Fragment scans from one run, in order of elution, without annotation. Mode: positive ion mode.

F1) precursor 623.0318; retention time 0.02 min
269.9363 (37); 287.9446 (48); 289.9441 (90); 290.9296 (50); 291.9419 (47); 309.9518 (39); 331.9510 (129); 333.9491 (49); 349.9619 (54); 351.9568 (89); 352.9405 (43); 353.9527 (65); 373.9650 (48); 393.9703 (253); 395.9648 (47); 413.9758 (186); 415.9692 (136); 455.9888 (253); 457.9788 (62); 475.9982 (262); 477.9888 (385); 478.9852 (50); 540.0039 (946); 541.0035 (124); 558.0174 (379); 559.0173 (37); 623.0318 (999)

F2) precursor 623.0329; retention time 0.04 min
204.9748 (34); 269.9301 (38); 289.9419 (67); 290.0027 (37); 291.9374 (43); 309.9495 (34); 331.9513 (132); 333.9422 (47); 351.9565 (92); 353.9524 (39); 373.9599 (51); 393.9709 (226); 413.9768 (151); 415.9701 (143); 455.9869 (172); 457.9815 (87); 475.9938 (253); 477.9865 (398); 478.9977 (51); 540.0051 (999); 541.0098 (117); 542.0176 (35); 558.0162 (345); 559.0265 (45); 623.0323 (957)

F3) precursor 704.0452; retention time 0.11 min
379.1399 (50); 602.0077 (238); 643.9101 (99); 644.0151 (999); 645.0160 (149)

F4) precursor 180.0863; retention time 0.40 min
110.0323 (406); 122.0529 (70); 123.0343 (21); 126.0041 (24); 128.0449 (32); 135.0048 (22); 135.0305 (134); 135.0592 (24); 136.0725 (21); 137.0793 (90); 138.0309 (23); 147.0500 (62); 149.0435 (28); 153.0394 (225); 154.0281 (24); 162.0757 (52); 163.0614 (56); 165.0595 (44); 168.0310 (26); 171.0569 (22); 176.0376 (22); 180.0875 (999)

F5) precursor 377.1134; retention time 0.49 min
147.9991 (52); 148.1113 (180); 158.0989 (39); 188.0381 (36); 188.0587 (101); 197.0828 (60); 198.9902 (67); 202.1240 (753); 203.1093 (47); 203.1274 (50); 212.1085 (315); 213.1050 (37); 227.0818 (38); 230.0482 (38); 230.1161 (999); 231.0865 (39); 231.1172 (127); 234.9685 (67); 239.1089 (36); 276.0187 (41); 277.0569 (40); 290.9630 (36); 315.9997 (37); 317.0701 (44); 338.0615 (40); 359.0911 (74); 360.1001 (43); 377.1125 (59)

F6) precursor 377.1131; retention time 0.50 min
148.1109 (73); 158.9297 (34); 174.1250 (36); 175.1021 (39); 184.1138 (102); 188.0525 (68); 202.0131 (38); 202.0586 (36); 202.0811 (68); 202.1209 (892); 203.1221 (80); 207.0148 (35); 212.0734 (44); 212.1089 (215); 213.1072 (60); 230.1161 (999); 231.1210 (164); 248.0362 (42); 272.9872 (36); 275.0537 (42); 292.0259 (37); 297.9578 (35); 316.0156 (45); 320.0665 (37); 359.0655 (39); 359.1076 (80); 360.1147 (35); 377.1121 (60)

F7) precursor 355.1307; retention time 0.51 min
98.9796 (38); 121.0913 (33); 126.0530 (32); 148.1092 (112); 172.1145 (42); 175.0968 (87); 176.1028 (119); 180.0883 (108); 184.0634 (33); 184.1145 (53); 197.0797 (34); 202.1204 (999); 203.1249 (135); 212.1009 (87); 227.9757 (64); 228.1234 (41); 230.1170 (637); 231.1227 (114); 233.0131 (39); 264.0835 (34); 293.1172 (33); 295.0325 (40); 315.9989 (41); 325.9912 (35); 335.1348 (33); 337.1083 (114); 338.1239 (46); 355.1288 (145)

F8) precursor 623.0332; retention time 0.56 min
274.9308 (55); 287.9447 (69); 289.9424 (83); 290.9231 (58); 291.9430 (66); 309.9469 (55); 311.9403 (63); 331.9460 (127); 333.9480 (73); 351.9610 (80); 353.9596 (88); 373.9690 (59); 393.9706 (200); 395.9692 (57); 413.9299 (56); 413.9744 (161); 415.9190 (60); 415.9731 (228); 455.9862 (166); 457.9780 (67); 475.9919 (274); 477.9887 (389); 478.9870 (55); 539.9167 (88); 540.0057 (999); 541.0081 (141); 558.0112 (313); 623.0283 (940)

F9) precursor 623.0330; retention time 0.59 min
125.9913 (41); 204.9712 (72); 245.9325 (63); 269.9254 (51); 287.9500 (53); 289.9392 (56); 311.9506 (64); 329.9539 (48); 331.9497 (112); 349.9644 (47); 351.9525 (91); 353.9564 (46); 373.9614 (77); 393.9677 (240); 395.9656 (45); 413.9665 (132); 415.9695 (154); 455.9833 (183); 457.9865 (68); 475.9946 (299); 477.9153 (49); 477.9922 (368); 478.9770 (56); 540.0041 (999); 541.0087 (128); 557.9429 (46); 558.0181 (326); 623.0344 (869)

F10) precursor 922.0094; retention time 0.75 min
254.0476 (63); 274.0168 (126); 425.0457 (50); 677.0540 (52); 922.0099 (999)

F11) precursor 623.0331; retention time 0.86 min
204.9747 (39); 245.9367 (39); 269.9332 (56); 274.9284 (42); 287.9506 (58); 289.9439 (86); 290.9275 (47); 291.9372 (49); 309.9453 (40); 311.9459 (40); 331.9528 (107); 351.9586 (101); 352.9440 (51); 353.9534 (72); 391.9788 (41); 393.9666 (192); 413.9762 (175); 415.9744 (134); 455.9874 (153); 457.9837 (66); 475.9945 (221); 477.9903 (433); 478.9932 (41); 540.0053 (999); 541.0116 (138); 558.0136 (339); 559.0233 (53); 623.0327 (870)

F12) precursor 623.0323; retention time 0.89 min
204.9696 (46); 245.9351 (45); 247.9335 (46); 269.9291 (48); 287.9471 (59); 289.9410 (78); 290.9313 (45); 291.9368 (46); 329.9545 (43); 331.9543 (119); 333.9515 (49); 351.9586 (114); 352.9460 (40); 353.9575 (42); 373.9641 (61); 393.9708 (246); 413.9759 (143); 415.9698 (158); 455.9873 (258); 457.9798 (87); 475.9931 (212); 477.9888 (483); 478.9917 (57); 494.0071 (44); 540.0039 (943); 541.0099 (129); 558.0177 (372); 623.0314 (999)

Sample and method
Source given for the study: animalia
Acquired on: maXis
Preparation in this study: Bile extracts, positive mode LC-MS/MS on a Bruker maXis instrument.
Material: bile
Method: positive mode LC-MS/MS, maXis
Title: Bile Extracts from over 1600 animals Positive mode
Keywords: Bile Acids, Animals, Bile Salts
